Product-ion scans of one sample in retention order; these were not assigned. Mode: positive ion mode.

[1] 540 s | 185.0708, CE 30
60.0811 100
61.0844 141
86.0966 39
87.0998 999
105.1105 24
125.0000 394
126.0033 263

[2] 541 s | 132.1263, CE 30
60.0560 492
61.0109 59
61.0529 92
61.0592 111
72.0809 524
73.0843 999
98.0793 80
114.1024 24
115.1065 426

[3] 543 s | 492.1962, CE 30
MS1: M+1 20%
86.0966 48
125.0001 22
184.0736 999

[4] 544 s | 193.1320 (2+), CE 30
58.0654 39
59.0733 48
60.0811 47
70.0653 163
112.0871 72
124.0760 41
149.5975 155
175.1195 39
193.1317 999
229.1544 145

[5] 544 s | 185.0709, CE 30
60.0811 99
61.0844 133
84.0807 24
86.0966 32
87.0998 999
105.1106 24
125.0000 403
126.0034 270

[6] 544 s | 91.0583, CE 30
58.0331 8
73.0476 99
91.0583 999

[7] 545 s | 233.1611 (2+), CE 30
60.0559 139
70.0653 190
112.0871 120
114.0916 111
114.1026 478
131.1293 192
173.1399 685
174.1127 404
197.1399 508
233.1611 999

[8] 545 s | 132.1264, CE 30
60.0559 419
61.0531 101
61.0591 80
72.0809 512
73.0842 999
98.0794 60
114.1026 28
115.1065 329

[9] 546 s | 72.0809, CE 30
55.0546 15
72.0809 999

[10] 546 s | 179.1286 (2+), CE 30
67.0544 143
84.0809 999
85.0649 209
92.0784 118
147.6125 483
152.0709 203
179.1286 727
228.1710 603
229.1545 481
340.2234 222

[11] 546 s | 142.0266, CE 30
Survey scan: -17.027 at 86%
142.0269 300
142.0500 999
142.0857 337
142.1222 245

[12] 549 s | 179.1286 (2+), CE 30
67.0545 154
84.0809 999
85.0649 210
115.0410 111
147.6126 429
152.0710 202
179.1288 634
228.1710 597
229.1546 466
340.2237 198

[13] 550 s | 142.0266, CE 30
52.3565 888
55.4800 889
73.5330 794
82.8045 947
102.1698 941
119.8176 937
120.0352 904
136.7210 897
137.8694 999

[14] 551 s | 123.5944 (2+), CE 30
58.0655 121
59.0733 99
67.0545 211
78.0627 999
92.0784 215
117.1024 589
123.5944 125
155.1180 205
183.1495 621
229.1550 828

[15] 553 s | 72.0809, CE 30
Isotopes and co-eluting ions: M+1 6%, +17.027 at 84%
55.0546 9
72.0809 999

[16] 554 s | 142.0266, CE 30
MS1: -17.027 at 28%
56.9024 511
70.0655 999
96.0446 933
96.0526 780
114.0556 702
118.8632 622
124.0871 892

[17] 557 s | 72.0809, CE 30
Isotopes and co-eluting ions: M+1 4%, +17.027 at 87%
55.0546 7
72.0809 999

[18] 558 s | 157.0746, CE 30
96.0638 61
110.0714 234
111.0751 999

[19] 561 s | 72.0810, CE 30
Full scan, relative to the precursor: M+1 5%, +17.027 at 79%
55.0546 17
72.0809 999

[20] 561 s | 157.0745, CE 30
96.0638 57
110.0715 229
111.0752 999

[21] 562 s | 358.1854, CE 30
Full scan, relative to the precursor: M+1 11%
86.0965 23
175.1192 79
184.0736 999
358.1855 23

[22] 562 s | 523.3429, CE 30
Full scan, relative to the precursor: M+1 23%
175.1192 999
349.2314 35

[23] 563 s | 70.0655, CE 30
68.0497 16
70.0653 999

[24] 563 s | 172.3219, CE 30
59.5807 910
61.7174 793
79.4484 787
89.5210 814
99.8485 999

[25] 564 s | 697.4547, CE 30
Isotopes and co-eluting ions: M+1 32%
175.1191 999
349.2309 213

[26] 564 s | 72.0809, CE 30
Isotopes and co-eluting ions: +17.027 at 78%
55.0546 17
72.0809 999

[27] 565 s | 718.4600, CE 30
60.0824 555
220.0076 999
404.6730 617
530.4752 791

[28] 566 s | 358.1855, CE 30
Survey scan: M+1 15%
86.0965 31
175.1192 74
184.0735 999

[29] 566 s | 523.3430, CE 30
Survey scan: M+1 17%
175.1192 999
349.2314 35

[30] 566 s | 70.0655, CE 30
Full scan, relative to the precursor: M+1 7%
68.0497 15
70.0653 999

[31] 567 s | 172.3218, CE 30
72.0807 495
102.1233 240
126.0557 442
126.0662 999

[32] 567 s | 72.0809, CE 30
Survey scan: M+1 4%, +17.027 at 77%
55.0546 18
72.0809 999

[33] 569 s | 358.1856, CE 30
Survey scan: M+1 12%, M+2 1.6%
86.0965 29
175.1192 74
184.0736 999
358.1854 23

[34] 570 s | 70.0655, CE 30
68.0497 19
70.0653 999

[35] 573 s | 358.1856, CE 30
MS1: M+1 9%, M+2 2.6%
86.0965 31
175.1192 76
184.0735 999
358.1854 24

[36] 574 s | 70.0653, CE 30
68.0496 19
70.0653 999

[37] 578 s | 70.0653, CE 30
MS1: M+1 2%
68.0497 14
70.0653 999

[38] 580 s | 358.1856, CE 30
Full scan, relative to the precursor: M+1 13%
86.0965 28
175.1192 72
184.0736 999

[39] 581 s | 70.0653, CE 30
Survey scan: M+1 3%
68.0497 18
70.0653 999

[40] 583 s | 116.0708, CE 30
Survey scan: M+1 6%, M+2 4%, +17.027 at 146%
70.0653 999
116.0708 260

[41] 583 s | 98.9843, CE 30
98.9843 999
99.0441 10
99.0556 9

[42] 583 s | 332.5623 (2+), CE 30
97.0286 114
114.0551 88
123.0554 999
136.0620 679
198.1239 80
213.0872 189
242.1499 85
314.1349 449
348.0702 73
428.0374 153

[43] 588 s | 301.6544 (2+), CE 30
87.0555 678
115.0504 999
140.0345 200
216.1217 260
244.6327 282
273.0909 247
317.1931 209
374.2151 563
431.2365 477
488.2581 383

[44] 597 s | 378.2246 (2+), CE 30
70.0653 209
84.0446 30
102.0552 30
203.1029 45
270.1873 67
313.7031 236
314.2043 48
334.7084 86
369.2188 68
378.2244 999

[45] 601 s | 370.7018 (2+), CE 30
84.0809 431
129.1026 161
220.6473 383
245.6552 186
254.1684 765
284.6948 634
285.1959 142
286.2129 612
370.7018 999
397.2453 133

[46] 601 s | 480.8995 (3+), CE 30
173.1286 142
201.1235 109
441.7305 99
506.2524 999
506.7535 396
587.2792 95
620.7873 299
621.2886 161
664.3035 522
664.8045 293

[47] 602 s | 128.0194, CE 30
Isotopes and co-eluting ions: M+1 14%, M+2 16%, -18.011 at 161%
82.0652 999
100.0755 287
110.0604 233
118.0354 227

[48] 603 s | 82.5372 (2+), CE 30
62.0241 40
71.0293 999
71.5299 123
80.0345 235
80.5352 32
100.0244 64
118.0349 32

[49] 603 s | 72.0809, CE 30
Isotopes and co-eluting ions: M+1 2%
55.0546 18
72.0809 999

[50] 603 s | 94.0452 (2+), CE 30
62.0240 70
71.0292 999
71.5299 125
80.0345 245
80.5350 26

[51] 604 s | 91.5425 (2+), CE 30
56.0161 999
63.8074 821
76.2467 780
100.0242 934

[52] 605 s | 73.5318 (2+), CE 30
56.0498 23
59.5214 83
62.0241 62
71.0292 999
71.5298 82
77.0085 22
80.0345 180
82.0139 33
100.0245 156
118.0350 67

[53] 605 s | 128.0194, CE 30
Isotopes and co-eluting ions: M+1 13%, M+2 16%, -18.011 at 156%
61.9853 926
73.7816 999
92.1051 937

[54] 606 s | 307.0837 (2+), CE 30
76.0394 250
84.0445 993
130.0500 999
177.0330 279
179.0486 166
231.0436 354
235.0208 182
243.0435 116
257.0768 91
355.0742 229

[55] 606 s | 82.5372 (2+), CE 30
51.1724 29
57.6685 29
65.3255 31
71.0293 999
71.5300 48
80.0347 331
100.0245 67
125.5459 31
146.5131 30
152.8758 29

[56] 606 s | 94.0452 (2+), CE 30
62.0241 55
71.0292 999
71.0731 28
71.5300 67
80.0344 350
136.0397 30

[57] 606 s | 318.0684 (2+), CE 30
76.0394 344
84.0445 999
130.0500 824
253.5469 389
257.0771 290
286.5521 573
318.0682 607
346.0560 306
380.0435 254
506.0864 279

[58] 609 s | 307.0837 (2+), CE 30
76.0394 229
84.0445 892
130.0500 999
177.0330 254
179.0485 151
231.0437 343
235.0206 164
243.0436 123
275.5676 109
355.0743 259

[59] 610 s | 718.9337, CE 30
525.9672 606
526.3005 573
529.2759 416
632.3495 391
659.3419 724
710.3959 999
710.9024 745
711.4014 376
716.3181 745

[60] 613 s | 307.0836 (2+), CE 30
76.0394 256
84.0446 999
130.0501 941
177.0333 250
179.0490 174
231.0437 312
235.0210 183
243.0436 95
257.0768 108
355.0744 246

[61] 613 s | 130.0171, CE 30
70.0651 21
84.0445 999
84.0809 48
85.0843 43
113.1157 237

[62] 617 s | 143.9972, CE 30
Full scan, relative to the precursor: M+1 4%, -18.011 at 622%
64.0351 601
84.9596 999
94.0558 722
98.0601 670

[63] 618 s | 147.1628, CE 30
58.0656 42
72.0809 950
73.0842 999
75.0916 31
81.1063 36
85.0842 38
113.1155 483
130.1421 170

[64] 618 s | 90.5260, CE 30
56.9653 999
67.9150 141
72.0810 938

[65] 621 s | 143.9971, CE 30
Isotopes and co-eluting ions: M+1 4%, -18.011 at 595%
65.3391 579
66.7470 617
78.3287 656
84.9599 999
136.8105 750

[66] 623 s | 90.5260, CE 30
56.9651 133
72.0810 999

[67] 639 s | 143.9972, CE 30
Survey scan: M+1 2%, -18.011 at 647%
84.0444 255
98.0602 999

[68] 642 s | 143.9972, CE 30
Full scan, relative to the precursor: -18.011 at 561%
51.5447 412
51.7269 379
54.2860 395
64.5640 386
84.2066 456
89.3952 391
98.0603 999
129.5350 412
137.4118 468

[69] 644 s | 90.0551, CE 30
72.0810 999
90.0551 97

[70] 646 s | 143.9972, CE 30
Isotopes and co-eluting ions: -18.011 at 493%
78.1096 431
82.0866 426
84.0446 548
98.0602 999

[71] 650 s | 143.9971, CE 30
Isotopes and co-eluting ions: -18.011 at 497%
98.0602 999
118.1061 434

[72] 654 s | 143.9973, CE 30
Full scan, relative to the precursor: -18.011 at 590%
95.1273 427
98.0604 999

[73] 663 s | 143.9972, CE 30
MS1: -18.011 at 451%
72.8874 209
98.0602 999
131.1756 205

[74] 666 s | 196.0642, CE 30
81.0701 110
84.0445 139
95.0858 113
196.0644 999

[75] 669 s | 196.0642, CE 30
81.0699 82
84.0445 110
95.0856 92
196.0644 999

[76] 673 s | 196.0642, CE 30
81.0699 89
84.0443 124
95.0857 118
196.0645 999

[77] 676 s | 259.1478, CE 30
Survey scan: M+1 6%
52.4494 650
69.4486 689
83.6299 684
84.5337 729
133.8248 835
146.0607 999
153.4070 704
231.5020 733

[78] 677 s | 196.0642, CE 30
81.0700 104
84.0446 99
95.0858 117
196.0644 999

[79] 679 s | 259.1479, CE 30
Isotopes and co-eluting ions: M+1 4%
65.4595 684
78.5571 680
115.4357 916
116.6191 740
146.0607 999
155.2352 794
169.0405 790
224.4656 779

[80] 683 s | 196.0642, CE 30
81.0700 121
84.0447 172
95.0857 166
196.0646 999

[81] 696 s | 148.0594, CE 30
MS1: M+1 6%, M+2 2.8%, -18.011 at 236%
55.0546 397
63.0068 383
82.0654 362
84.0445 779
89.0221 343
103.0380 786
148.0591 999

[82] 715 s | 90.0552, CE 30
72.0809 999
90.0552 70

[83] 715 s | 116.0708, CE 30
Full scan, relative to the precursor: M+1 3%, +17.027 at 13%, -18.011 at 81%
70.0653 999
116.0707 282

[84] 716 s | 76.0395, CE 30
58.0654 999
64.0978 226
76.0394 399

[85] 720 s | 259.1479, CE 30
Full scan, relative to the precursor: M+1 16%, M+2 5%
83.3426 201
146.6705 236
154.9691 999
222.9465 200
233.0188 205

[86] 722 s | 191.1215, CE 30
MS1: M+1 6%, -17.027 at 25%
62.0603 462
105.9629 999
133.1018 239
146.0636 649

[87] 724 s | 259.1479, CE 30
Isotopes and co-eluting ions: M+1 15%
61.8200 199
69.5590 182
75.2728 215
154.9691 999
193.3993 189
245.9200 204

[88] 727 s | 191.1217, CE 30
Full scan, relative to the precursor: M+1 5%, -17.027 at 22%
62.0603 505
71.9708 260
84.0444 317
105.9629 999
146.0629 478
161.8593 288
183.1460 275

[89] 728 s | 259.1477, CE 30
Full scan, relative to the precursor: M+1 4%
57.8382 143
61.2747 110
62.5653 114
66.3050 133
71.4663 121
154.9689 999
184.5731 137
184.7119 132
201.7166 131

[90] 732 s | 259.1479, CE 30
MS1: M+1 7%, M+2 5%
57.9662 183
83.9519 174
154.9693 999
173.8141 196
181.9435 189

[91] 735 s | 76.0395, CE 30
58.0655 577
76.0391 999

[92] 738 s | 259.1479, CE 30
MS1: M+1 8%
52.9832 122
53.6057 124
54.4109 112
64.8861 137
74.8116 106
94.1939 119
96.5602 112
103.4845 153
154.9693 999
226.4657 155

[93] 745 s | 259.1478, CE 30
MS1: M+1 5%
66.0129 131
104.0708 145
112.8504 140
154.9695 999
158.0861 128

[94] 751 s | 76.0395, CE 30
58.0654 901
76.0393 999

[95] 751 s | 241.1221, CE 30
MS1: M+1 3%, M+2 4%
196.0642 999

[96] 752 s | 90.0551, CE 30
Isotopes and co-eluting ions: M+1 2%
72.0809 999
90.0550 124

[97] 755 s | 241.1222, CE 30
196.0432 24
196.0641 999

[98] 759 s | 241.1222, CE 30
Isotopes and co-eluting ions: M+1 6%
196.0641 999

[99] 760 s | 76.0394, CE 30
58.0655 675
60.0530 280
61.2026 261
76.0396 999

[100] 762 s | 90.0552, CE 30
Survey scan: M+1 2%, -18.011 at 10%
72.0811 999
90.0552 120

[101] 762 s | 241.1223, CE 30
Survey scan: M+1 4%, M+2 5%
196.0434 24
196.0642 999

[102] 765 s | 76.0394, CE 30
58.0656 376
65.2148 232
76.0394 999

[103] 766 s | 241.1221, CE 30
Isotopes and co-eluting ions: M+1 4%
196.0642 999

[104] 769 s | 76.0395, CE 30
58.0655 999
70.3143 397
76.0394 996

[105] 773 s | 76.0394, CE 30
58.0656 425
76.0394 999

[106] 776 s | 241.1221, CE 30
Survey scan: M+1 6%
196.0436 29
196.0642 999

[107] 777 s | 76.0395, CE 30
58.0655 999
71.9005 414
76.0395 964

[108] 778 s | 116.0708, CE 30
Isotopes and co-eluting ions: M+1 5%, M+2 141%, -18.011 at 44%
70.0653 999
116.0709 233

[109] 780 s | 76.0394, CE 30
58.0654 999
76.0395 331

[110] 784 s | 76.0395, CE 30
55.8512 466
58.0653 696
65.5005 465
76.0392 999

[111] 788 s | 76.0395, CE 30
58.0654 456
67.8281 266
76.0393 999

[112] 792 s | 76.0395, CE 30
53.8010 187
58.0655 424
66.2095 212
76.0394 999

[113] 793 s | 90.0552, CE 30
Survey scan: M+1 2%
72.0810 999
90.0551 95

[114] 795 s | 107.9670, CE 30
60.0446 506
80.0495 999

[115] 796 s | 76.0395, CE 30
50.3829 215
55.8623 230
58.0656 408
68.4791 221
76.0396 999

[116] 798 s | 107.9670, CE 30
56.2531 836
61.6005 691
71.6052 768
76.1290 665
80.0496 999
87.2275 637
93.3599 640

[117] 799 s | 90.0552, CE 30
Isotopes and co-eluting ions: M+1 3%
72.0810 999
90.0553 114

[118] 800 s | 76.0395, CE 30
53.1315 225
56.3398 222
58.0655 451
63.8508 248
76.0395 999

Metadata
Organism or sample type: Arabidopsis thaliana
MS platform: Thermo Q Exactive HF hybrid Orbitrap
This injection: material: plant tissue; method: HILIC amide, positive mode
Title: Arabidopsis Nit1 knockout metabolomics
